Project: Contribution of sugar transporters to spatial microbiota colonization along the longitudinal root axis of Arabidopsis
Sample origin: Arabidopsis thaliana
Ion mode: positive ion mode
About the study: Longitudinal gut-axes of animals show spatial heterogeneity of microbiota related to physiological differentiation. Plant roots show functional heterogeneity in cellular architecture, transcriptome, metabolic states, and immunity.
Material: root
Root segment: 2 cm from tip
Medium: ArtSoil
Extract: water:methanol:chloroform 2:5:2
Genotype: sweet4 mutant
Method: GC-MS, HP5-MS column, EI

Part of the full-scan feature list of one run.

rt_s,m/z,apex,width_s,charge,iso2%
1550,357.0,3.2e3,4,1,14
1550,431.1,2.7e3,4,-,-
1550,369.1,2.5e3,4,-,-
1555,316.2,5.2e3,3,-,-
1557,175.1,3.1e3,5,-,-
1557,157.9,1.5e3,14,-,-
1566,67.0,1.7e3,11,-,-
1568,89.0,1.6e3,2,-,-
1570,67.0,1.7e3,20,-,-
1576,179.0,1.5e3,1,-,-
1579,158.0,1.3e3,9,-,-
1581,165.8,1.1e3,2,-,-
1587,406.2,1.2e3,2,-,-
1596,155.9,1.4e3,2,-,-
1599,96.9,3.8e3,57,-,-
1600,257.0,1.4e3,3,-,-
1601,183.1,2.2e3,3,-,-
1609,82.0,1.4e3,9,-,-
1609,96.9,3.4e3,2,-,-
1612,96.9,3.8e3,4,-,-
